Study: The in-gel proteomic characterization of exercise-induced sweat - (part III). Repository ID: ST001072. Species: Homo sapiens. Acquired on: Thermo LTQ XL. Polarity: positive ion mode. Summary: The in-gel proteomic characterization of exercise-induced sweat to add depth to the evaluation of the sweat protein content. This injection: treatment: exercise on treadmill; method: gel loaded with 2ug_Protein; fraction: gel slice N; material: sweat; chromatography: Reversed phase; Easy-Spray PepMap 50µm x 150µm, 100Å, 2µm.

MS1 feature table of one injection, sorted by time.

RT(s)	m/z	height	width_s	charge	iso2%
2246	388.036	2.0e4	57	-	-
2255	1057.513	5.7e4	25	2	-
2263	704.357	5.4e4	41	-	-
2263	1081.836	5.2e4	41	3	-
2263	744.073	2.7e4	25	-	-
2271	762.393	1.5e5	33	-	-
2271	762.727	8.2e4	33	-	-
2271	763.061	4.9e4	33	-	-
2279	627.851	5.5e4	57	-	-
2279	736.706	3.7e4	65	-	-
2296	729.630	4.5e4	24	-	-
2296	1154.546	2.7e4	24	2	-
2303	944.742	9.0e4	33	3	-
2312	839.442	9.4e4	33	2	-
2312	839.693	9.3e4	33	-	-
2312	835.938	8.4e4	49	2	-
2312	835.688	6.7e4	33	2	-
2312	769.322	6.3e4	33	1	-
2312	839.192	4.9e4	33	1	-
2312	704.621	3.5e4	41	-	-
2312	801.429	2.2e4	25	3	-
2312	780.313	2.0e4	25	-	-
2320	830.395	3.4e5	25	1	-
2320	704.873	3.6e4	49	-	-
2320	947.732	3.0e4	66	-	-
2329	767.416	5.3e4	25	2	-
2329	1117.511	2.0e4	33	3	-
2337	1096.518	5.0e4	41	-	-
2345	760.407	6.4e5	33	1	-
2345	729.866	8.7e4	33	2	-
2345	946.397	7.7e4	33	3	-
2345	947.399	6.4e4	50	-	-
2345	782.389	4.8e4	25	-	-
2345	530.244	2.9e4	25	-	-
2345	611.302	2.7e4	25	-	-
2345	729.380	2.6e4	33	-	-
2345	948.065	2.1e4	66	-	-
2361	831.940	1.6e5	24	2	-
2361	832.191	1.6e5	24	-	-
2361	831.689	8.8e4	24	1	-
2361	1121.852	4.0e4	40	1	-
2361	1122.184	3.7e4	24	1	-
2369	835.444	2.1e5	32	2	-
2369	835.694	1.9e5	32	-	-
2369	1114.847	1.3e5	24	3	-
2369	835.192	9.3e4	32	-	-
2369	831.188	3.0e4	57	-	-
2369	1116.855	2.6e4	32	-	-
2369	1008.542	2.3e4	24	2	-
2377	946.730	5.2e4	40	3	-
2377	1120.523	2.7e4	32	1	82
2377	1120.856	2.6e4	40	-	-
2385	839.940	4.5e4	40	-	-
2394	840.189	3.5e4	40	-	-
2394	836.688	2.2e4	72	-	-
2402	888.467	6.4e4	24	3	-
2402	1164.539	2.1e4	48	-	-
2442	946.731	3.0e4	41	-	-
2442	832.938	2.3e4	48	-	-
2450	835.940	1.4e5	33	-	-
2450	835.691	1.3e5	33	2	-
2450	835.440	8.2e4	33	1	-
2450	832.187	6.0e4	33	-	-
2450	832.437	4.7e4	33	-	-
2458	994.042	4.6e4	24	-	-
2458	862.414	2.3e4	24	-	-
2482	1076.507	3.7e4	33	3	-
2523	773.135	1.6e5	33	2	-
2523	772.885	1.1e5	25	2	-
2523	1161.070	2.9e4	33	-	-
2531	698.332	5.9e4	25	-	-
2572	784.373	5.0e4	24	2	-
2596	868.418	6.0e4	24	2	-
2596	868.668	3.6e4	24	-	-
2612	845.090	3.3e4	24	3	-
2620	1160.567	2.0e4	32	-	-
2628	949.136	2.1e4	33	-	-
2658	801.740	3.1e4	30	3	-
2658	930.150	2.9e4	30	3	-
2698	927.484	2.1e4	32	2	-
2706	987.480	1.5e5	26	3	-
2706	1160.066	4.7e4	41	2	-
2740	1015.524	4.2e4	21	2	-
2863	807.912	1.3e5	17	2	-
2897	1097.557	2.0e4	16	-	-
2924	868.967	3.8e4	24	2	-
3146	505.333	1.4e5	53	1	5
3158	483.351	2.7e4	42	-	-
3226	830.522	2.6e4	10	1	-
3348	353.247	3.4e4	17	1	-
3348	424.305	2.2e4	17	1	-
3408	563.375	4.6e5	43	1	6
3408	541.393	1.2e5	47	1	6
3411	558.419	6.0e4	40	1	-
3411	686.468	3.5e4	19	1	-
3473	561.359	2.9e4	42	1	-
3502	599.435	4.0e6	21	-	-
3502	407.299	2.5e5	42	-	-
3502	350.261	7.8e4	42	-	-
3502	660.487	5.1e4	35	1	-
3502	533.328	2.6e4	21	-	-
3508	367.268	6.5e4	51	-	-
3515	483.351	2.5e4	51	-	-
3522	415.211	2.2e6	22	-	-
3522	432.237	5.3e5	22	-	-
3522	437.192	9.5e4	28	-	-
3529	465.341	1.2e5	57	-	-
3529	523.383	7.1e4	43	-	-
3529	581.425	3.9e4	43	-	-
3529	425.310	3.2e4	51	1	-
3545	832.605	5.1e4	25	-	-
3562	911.625	9.0e4	26	1	14
3562	906.670	7.9e4	26	1	14
3571	964.712	7.4e4	25	1	15
3571	970.670	3.9e4	25	-	-
3579	621.416	7.0e4	59	1	6
3588	679.458	9.8e4	67	1	9
3604	352.339	5.2e4	41	1	4
3613	381.279	2.1e4	41	1	-
3629	371.101	3.2e4	41	1	16
